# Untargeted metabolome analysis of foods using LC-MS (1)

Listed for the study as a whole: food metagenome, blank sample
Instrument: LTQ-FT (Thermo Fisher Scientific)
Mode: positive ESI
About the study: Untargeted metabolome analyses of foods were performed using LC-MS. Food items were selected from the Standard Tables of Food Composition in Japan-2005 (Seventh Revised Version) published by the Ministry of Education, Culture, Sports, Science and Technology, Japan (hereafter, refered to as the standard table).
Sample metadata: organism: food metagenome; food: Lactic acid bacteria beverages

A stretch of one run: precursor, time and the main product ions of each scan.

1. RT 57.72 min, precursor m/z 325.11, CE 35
268.140 100
269.293 34
271.135 6
289.028 11
307.193 12

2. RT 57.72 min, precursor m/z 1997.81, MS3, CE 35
1936.073 12
1966.418 11
1972.027 53
1972.833 21
1974.866 28
1977.854 21
1979.371 25
1988.651 19
1990.208 94
1992.901 100

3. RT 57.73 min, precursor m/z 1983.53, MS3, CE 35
1902.308 53
1914.858 48
1934.746 58
1943.014 63
1960.582 85
1967.232 100
1977.720 32
1979.597 53
1980.396 68
1981.873 30

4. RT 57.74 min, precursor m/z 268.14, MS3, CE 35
196.205 10
212.122 100
252.117 6

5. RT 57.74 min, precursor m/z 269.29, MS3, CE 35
212.070 33
213.065 100
253.167 11

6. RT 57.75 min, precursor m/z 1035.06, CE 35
579.903 24
658.305 19
905.725 11
953.636 10
963.116 6
989.371 10
990.027 57
1013.495 100
1017.723 17

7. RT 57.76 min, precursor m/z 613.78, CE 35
338.134 71
356.335 95
396.988 27
432.852 45
555.295 70
596.456 100

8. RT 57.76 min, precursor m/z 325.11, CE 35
199.175 6
254.905 9
268.127 100
269.139 78
288.757 8
307.220 23

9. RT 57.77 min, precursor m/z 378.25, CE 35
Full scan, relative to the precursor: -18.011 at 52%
144.933 20
157.027 19
263.112 23
289.307 26
325.124 15
328.393 15
342.959 33
347.207 22
360.024 46
361.073 100

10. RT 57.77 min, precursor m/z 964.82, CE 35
270.984 16
329.947 9
456.209 15
535.217 7
646.332 18
767.788 47
784.298 36
919.500 59
929.290 6
934.781 100

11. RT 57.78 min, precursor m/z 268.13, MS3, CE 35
212.120 100
252.246 4

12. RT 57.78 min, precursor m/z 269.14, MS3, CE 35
211.965 22
213.138 100

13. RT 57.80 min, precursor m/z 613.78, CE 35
265.034 13
314.211 17
413.035 24
504.065 29
533.402 32
553.598 39
565.219 100
571.872 24
594.836 22
596.525 9

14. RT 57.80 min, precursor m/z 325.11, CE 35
268.157 100
269.176 37
289.272 5
307.090 7

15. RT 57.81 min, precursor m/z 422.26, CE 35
200.968 35
214.226 49
289.045 45
299.306 40
337.360 21
386.946 20
402.239 13
404.186 100
405.457 41

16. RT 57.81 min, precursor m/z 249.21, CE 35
114.854 25
116.926 16
172.954 100
175.040 12
189.085 7
190.935 5
193.023 7
203.248 10
221.129 8
231.004 18

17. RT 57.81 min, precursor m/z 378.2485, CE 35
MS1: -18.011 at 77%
122.894 15
144.940 21
148.951 12
216.986 17
284.829 12
291.102 17
328.938 27
347.014 24
360.126 67
361.074 100

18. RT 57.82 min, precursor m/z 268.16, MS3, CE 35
120.153 5
212.130 100
225.215 5
252.082 22

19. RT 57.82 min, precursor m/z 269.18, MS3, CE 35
212.259 47
213.179 100
253.272 5

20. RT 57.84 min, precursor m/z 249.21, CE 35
100.902 6
114.877 16
117.037 11
172.996 100
175.208 15
193.172 11
221.059 8
229.006 13
231.008 25
232.235 8

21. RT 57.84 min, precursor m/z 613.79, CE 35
195.973 69
428.264 67
455.485 17
499.690 34
566.916 51
595.423 100

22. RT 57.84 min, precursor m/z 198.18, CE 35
82.959 52
86.026 20
94.900 21
96.944 100
100.036 34
106.986 57
120.970 67
136.900 23
180.003 57
189.132 27

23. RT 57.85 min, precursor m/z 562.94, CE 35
195.957 34
362.288 46
389.274 34
406.917 53
424.859 37
463.552 96
509.226 92
527.056 100
543.145 19
545.430 99

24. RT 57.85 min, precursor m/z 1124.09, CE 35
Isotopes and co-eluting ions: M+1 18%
744.793 100
1033.231 16
1105.943 23

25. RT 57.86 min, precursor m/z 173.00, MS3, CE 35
114.949 100
116.668 76

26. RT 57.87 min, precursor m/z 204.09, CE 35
95.963 22
113.895 48
126.017 53
138.041 31
143.933 100
150.054 13
156.097 15
162.040 7
167.880 84
186.102 53

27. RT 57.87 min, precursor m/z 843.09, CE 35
270.971 67
608.005 36
682.077 44
684.167 69
761.431 100

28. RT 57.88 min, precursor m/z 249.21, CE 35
114.856 100
137.126 22
173.129 85
174.865 6
178.941 10
191.013 8
221.035 26
228.835 35
230.889 28
237.100 11

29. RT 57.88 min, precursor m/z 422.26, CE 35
218.828 35
243.048 65
291.975 35
319.156 20
320.305 31
376.327 25
387.041 100
391.300 48
392.843 42
404.753 44

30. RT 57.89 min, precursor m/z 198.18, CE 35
81.005 50
93.008 22
94.977 55
96.997 46
100.061 55
111.859 33
127.965 49
135.091 16
179.933 100
181.051 13

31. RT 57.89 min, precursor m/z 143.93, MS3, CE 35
126.042 100

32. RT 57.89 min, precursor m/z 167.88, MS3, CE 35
108.297 9
110.000 42
111.901 10
125.973 100
137.995 18
149.886 51

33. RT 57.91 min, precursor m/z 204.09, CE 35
95.903 15
113.970 46
125.931 46
126.956 7
137.980 29
143.940 100
145.029 7
155.988 13
167.933 96
186.040 45

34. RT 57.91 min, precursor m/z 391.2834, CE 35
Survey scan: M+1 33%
145.041 22
149.001 21
249.313 26
259.279 28
269.036 21
279.765 64
311.358 36
333.852 27
342.790 30
357.421 100

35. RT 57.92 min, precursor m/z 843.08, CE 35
479.064 6
509.376 6
584.972 17
627.160 6
751.274 100
824.193 23

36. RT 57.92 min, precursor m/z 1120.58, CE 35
296.448 91
953.766 100

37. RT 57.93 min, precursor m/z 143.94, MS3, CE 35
125.902 100

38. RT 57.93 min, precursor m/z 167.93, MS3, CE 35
85.101 9
107.869 10
109.992 78
122.274 8
126.000 100
126.881 7
138.296 4
149.943 48

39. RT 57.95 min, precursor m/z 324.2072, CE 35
268.222 100

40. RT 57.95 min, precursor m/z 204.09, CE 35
95.912 15
113.941 47
125.942 51
137.995 26
143.925 94
149.909 12
156.021 13
162.014 8
167.964 100
186.075 46

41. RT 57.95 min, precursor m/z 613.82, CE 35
232.918 24
288.012 48
590.449 49
595.492 100

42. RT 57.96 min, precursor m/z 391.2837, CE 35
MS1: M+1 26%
149.089 66
151.135 30
158.925 44
168.069 31
257.108 20
278.836 100
279.984 53
288.933 61
346.188 65
356.100 24

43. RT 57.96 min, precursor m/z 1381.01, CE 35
606.121 43
977.158 61
1265.794 100

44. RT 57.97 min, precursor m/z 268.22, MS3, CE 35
212.129 100
252.117 6

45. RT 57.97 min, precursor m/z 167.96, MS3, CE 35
108.904 11
110.061 75
121.983 13
124.473 30
125.949 100
127.037 10
138.059 61
149.924 85

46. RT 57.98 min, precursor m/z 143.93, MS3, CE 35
126.014 100

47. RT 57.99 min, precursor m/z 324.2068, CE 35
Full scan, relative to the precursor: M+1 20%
212.135 4
268.291 100

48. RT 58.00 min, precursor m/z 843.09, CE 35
699.614 28
797.608 75
808.856 100

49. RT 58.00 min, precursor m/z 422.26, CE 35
285.304 42
337.267 100
343.265 37
349.321 45
351.165 84
373.091 35
381.459 82
391.124 59
394.357 56
404.100 75

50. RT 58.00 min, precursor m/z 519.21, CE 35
252.769 43
329.358 40
365.300 40
384.843 25
437.682 56
477.832 30
483.044 96
483.811 36
501.400 100
511.105 88

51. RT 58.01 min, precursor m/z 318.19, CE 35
154.867 4
156.848 19
228.006 4
243.066 5
255.030 12
272.057 6
283.318 4
287.026 6
299.916 19
301.108 100

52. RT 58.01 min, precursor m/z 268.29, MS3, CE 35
212.037 100
252.134 5

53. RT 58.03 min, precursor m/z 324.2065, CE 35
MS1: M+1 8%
268.170 100

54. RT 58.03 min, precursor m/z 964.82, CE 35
742.786 64
813.797 68
865.346 98
875.270 62
937.778 100
962.824 55

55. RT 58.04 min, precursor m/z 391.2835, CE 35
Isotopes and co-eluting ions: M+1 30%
148.851 100
150.026 40
151.063 25
237.173 37
260.245 24
279.850 37
302.058 23
329.115 28
343.208 29
356.905 60

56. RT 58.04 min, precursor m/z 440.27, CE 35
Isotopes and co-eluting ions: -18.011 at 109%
133.006 13
191.199 45
251.040 41
368.913 24
385.371 14
386.825 100
399.096 36
421.314 21
422.326 69
423.340 61

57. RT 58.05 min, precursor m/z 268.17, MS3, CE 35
212.160 100
252.166 6

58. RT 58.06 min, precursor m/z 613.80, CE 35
355.667 21
389.241 23
411.227 10
465.259 17
493.801 100
506.791 25
525.462 14
557.285 14
589.459 49
595.082 84

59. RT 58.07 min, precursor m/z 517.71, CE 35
197.149 18
295.257 16
329.280 64
403.363 11
429.145 20
471.159 52
487.392 12
495.871 24
499.395 100
500.478 26

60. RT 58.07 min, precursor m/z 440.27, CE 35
152.970 43
368.123 42
371.926 55
387.326 51
398.653 42
410.328 70
418.783 52
421.721 48
422.429 100
423.117 81
